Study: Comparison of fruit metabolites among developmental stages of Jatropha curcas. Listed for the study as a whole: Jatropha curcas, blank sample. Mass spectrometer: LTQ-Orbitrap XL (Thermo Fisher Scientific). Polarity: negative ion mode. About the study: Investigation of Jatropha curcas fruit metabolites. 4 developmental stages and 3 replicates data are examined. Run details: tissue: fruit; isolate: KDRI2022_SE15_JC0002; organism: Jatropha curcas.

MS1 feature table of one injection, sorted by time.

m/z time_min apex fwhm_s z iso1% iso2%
571.070 13.44 1.7e5 24 - - -
539.123 13.44 1.4e5 10 - - -
659.393 13.47 6.4e5 75 - - -
440.927 13.47 5.1e5 74 - - -
205.071 13.47 3.3e5 10 - - -
401.021 13.47 1.7e5 31 - - -
347.061 13.47 1.4e5 17 - - -
865.294 13.47 1.2e5 36 - - -
322.122 13.47 1.2e5 33 - - -
208.063 13.47 1.1e5 46 - - -
1051.284 13.47 1.0e5 36 - - -
442.924 13.50 2.4e5 75 - - -
350.097 13.50 2.0e5 77 1 20 -
175.061 13.50 1.2e5 14 - - -
457.155 13.53 6.3e5 9 1 12 -
267.098 13.53 1.4e5 9 - - -
760.258 13.53 1.0e5 7 - - -
222.956 13.56 4.8e5 82 - - -
331.102 13.56 1.2e5 7 - - -
264.967 13.59 8.6e5 70 - - -
875.324 13.59 8.1e5 77 1 40 -
303.071 13.59 5.7e5 10 - - -
266.964 13.59 5.1e5 70 - - -
384.078 13.59 2.2e5 36 1 24 45
215.032 13.59 2.0e5 24 - - -
204.033 13.59 1.7e5 10 - - -
510.154 13.59 1.4e5 29 - - -
416.089 13.59 1.0e5 14 - - -
568.070 13.62 9.1e5 75 1 27 63
697.210 13.62 8.8e5 50 - - -
344.098 13.62 4.3e5 14 1 18 -
438.930 13.62 4.2e5 74 - - -
504.116 13.62 2.6e5 10 - - -
242.066 13.62 1.7e5 14 - - -
368.097 13.62 1.5e5 10 - - -
381.014 13.62 1.3e5 31 - - -
112.985 13.62 1.1e5 34 - - -
317.050 13.62 1.1e5 12 - - -
207.059 13.65 1.0e6 56 - - -
1179.430 13.65 2.3e5 33 1 39 -
962.496 13.65 1.6e5 33 1 59 -
647.201 13.65 1.5e5 10 - - -
991.087 13.65 1.1e5 52 - - -
417.198 13.68 2.1e5 9 - - -
572.064 13.68 1.2e5 52 - - -
1320.650 13.68 1.1e5 34 1 95 -
173.045 13.70 2.3e5 22 - - -
1005.103 13.70 1.6e5 10 - - -
293.087 13.73 1.7e5 9 - - -
331.057 13.73 1.1e5 17 - - -
142.051 13.76 7.8e5 12 - - -
465.124 13.76 4.8e5 10 1 21 -
505.118 13.76 4.4e5 10 1 22 -
421.061 13.76 3.3e5 10 1 21 -
330.082 13.76 2.7e5 8 - - -
625.160 13.76 2.0e5 8 - - -
797.197 13.76 1.7e5 8 1 38 -
429.033 13.76 1.7e5 12 - - -
211.024 13.76 1.7e5 12 - - -
331.074 13.76 1.5e5 13 - - -
241.035 13.76 1.5e5 10 - - -
555.029 13.76 1.4e5 13 - - -
445.059 13.76 1.0e5 12 - - -
377.072 13.79 1.0e6 12 1 16 -
394.062 13.79 7.9e5 13 1 14 -
474.124 13.79 6.9e5 8 1 19 -
445.193 13.79 4.2e5 8 1 18 -
699.116 13.79 3.6e5 8 1 29 32
465.087 13.79 3.1e5 12 1 15 -
1012.247 13.79 2.1e5 8 1 47 -
703.171 13.79 1.7e5 10 - - -
733.182 13.79 1.5e5 8 1 49 -
883.108 13.79 1.5e5 7 - - -
547.213 13.79 1.3e5 7 - - -
995.213 13.79 1.2e5 7 - - -
535.129 13.79 1.2e5 8 - - -
777.266 13.79 1.2e5 7 - - -
401.108 13.82 3.5e5 12 1 20 -
215.140 13.82 2.4e5 12 - - -
636.176 13.82 1.8e5 8 - - -
1161.392 13.82 1.4e5 12 1 49 -
861.169 13.82 1.0e5 8 - - -
842.227 13.84 9.8e5 8 1 35 8
987.244 13.84 6.5e5 7 1 37 14
713.087 13.84 5.5e5 8 1 35 64
371.097 13.84 2.7e5 13 - - -
529.095 13.87 7.3e5 8 1 23 34
347.098 13.87 2.1e5 10 - - -
556.114 13.87 1.9e5 8 - - -
583.113 13.87 1.1e5 12 - - -
495.099 13.90 1.6e5 10 - - -
431.213 13.96 8.2e5 9 1 16 -
698.213 13.96 3.0e5 19 1 22 -
453.123 13.96 2.4e5 21 1 27 -
1449.789 13.96 1.7e5 19 - - -
346.161 13.96 1.4e5 10 - - -
1145.683 13.99 5.3e5 75 1 70 -
479.139 13.99 4.1e5 9 1 20 -
462.160 13.99 1.8e5 7 - - -
304.112 13.99 1.8e5 17 1 19 -
1319.646 13.99 1.3e5 16 - - -
311.134 13.99 1.3e5 12 - - -
566.121 14.05 1.9e5 10 - - -
295.093 14.05 1.7e5 9 - - -
1005.103 14.05 1.3e5 16 1 92 -
323.134 14.07 7.7e5 9 1 11 -
567.191 14.07 6.4e5 9 - - -
306.046 14.07 2.1e5 10 - - -
575.124 14.07 1.9e5 14 1 26 -
539.150 14.07 1.7e5 9 - - -
667.207 14.07 1.5e5 7 - - -
333.046 14.07 1.1e5 10 - - -
463.019 14.10 9.2e5 12 1 19 58
423.113 14.10 5.2e5 10 - - -
737.176 14.10 1.5e5 14 1 38 -
374.156 14.10 1.1e5 8 - - -
289.056 14.13 8.0e5 10 1 13 -
111.045 14.13 5.5e5 10 - - -
1073.376 14.13 4.9e5 12 1 44 18
509.090 14.13 3.5e5 10 1 18 -
279.027 14.13 3.3e5 12 - - -
155.035 14.13 2.9e5 10 - - -
857.445 14.13 2.5e5 13 1 44 -
697.182 14.13 1.7e5 8 - - -
341.018 14.13 1.4e5 12 - - -
441.033 14.13 1.1e5 10 - - -
170.017 14.16 8.6e5 5 - - -
563.035 14.16 4.7e5 12 1 25 67
389.072 14.16 4.0e5 12 1 24 -
379.043 14.16 2.9e5 12 - - -
525.064 14.16 2.0e5 12 1 18 -
1173.392 14.16 1.8e5 10 - - -
487.120 14.16 1.7e5 8 - - -
243.055 14.16 1.7e5 8 - - -
727.134 14.16 1.6e5 10 - - -
243.045 14.16 1.1e5 10 - - -
381.040 14.16 1.1e5 10 - - -
797.197 14.16 1.0e5 7 - - -
931.197 14.19 4.0e5 8 1 36 -
483.077 14.19 2.6e5 13 1 21 -
662.155 14.21 2.3e5 8 - - -
124.016 14.24 1.8e5 5 - - -
481.097 14.27 6.5e5 17 1 19 -
401.108 14.27 4.3e5 10 1 16 -
166.999 14.27 1.7e5 13 - - -
999.339 14.29 5.4e5 11 1 45 11
169.010 14.29 4.4e5 9 - - -
571.129 14.29 3.9e5 8 - - -
362.993 14.29 3.3e5 11 1 20 -
169.009 14.29 2.9e5 9 - - -
124.016 14.29 2.8e5 8 - - -
169.020 14.29 2.6e5 9 - - -
783.409 14.29 2.0e5 14 1 32 -
337.020 14.29 2.0e5 11 - - -
391.946 14.29 1.5e5 11 - - -
169.025 14.29 1.4e5 9 - - -
168.997 14.29 1.2e5 8 - - -
169.018 14.32 7.0e5 8 1 11 29
169.017 14.32 5.8e5 8 1 13 -
339.026 14.32 2.3e5 9 - - -
339.046 14.32 2.1e5 9 - - -
541.118 14.32 2.1e5 9 1 29 -
371.097 14.32 1.8e5 9 - - -
266.981 14.32 1.5e5 11 - - -
237.001 14.32 1.3e5 13 - - -
259.009 14.32 1.2e5 17 - - -
953.430 14.32 1.2e5 9 1 59 -
536.133 14.32 1.0e5 14 - - -
204.991 14.34 8.2e5 16 1 5 26
347.021 14.34 3.6e5 13 - - -
655.150 14.34 2.3e5 9 1 31 -
637.139 14.34 1.1e5 9 - - -
542.245 14.34 1.1e5 6 - - -
232.009 14.37 1.8e5 17 - - -
388.983 14.40 8.6e5 21 1 16 61
897.158 14.40 3.4e5 8 1 40 -
411.033 14.40 3.0e5 13 - - -
755.096 14.40 2.2e5 9 - - -
411.041 14.40 1.9e5 9 - - -
411.005 14.40 1.8e5 11 - - -
410.997 14.40 1.2e5 6 - - -
198.988 14.40 1.1e5 8 - - -
868.110 14.42 8.8e5 8 1 29 -
493.118 14.42 4.0e5 9 1 23 -
1241.348 14.42 3.5e5 9 1 41 -
893.127 14.42 2.8e5 8 1 34 -
905.148 14.42 2.7e5 6 - - -
1229.102 14.42 2.0e5 11 1 46 -
411.012 14.45 3.2e5 8 - - -
743.096 14.45 1.7e5 8 - - -
1025.417 14.45 1.6e5 11 1 56 -
1172.160 14.45 1.3e5 8 - - -
845.035 14.45 1.3e5 8 - - -
433.004 14.45 1.1e5 11 - - -
531.134 14.50 2.8e5 22 1 23 -
287.088 14.50 1.5e5 8 - - -
355.102 14.53 1.7e5 8 - - -
399.092 14.53 1.1e5 8 - - -
865.195 14.56 1.5e5 12 1 75 -
755.180 14.56 1.1e5 9 - - -
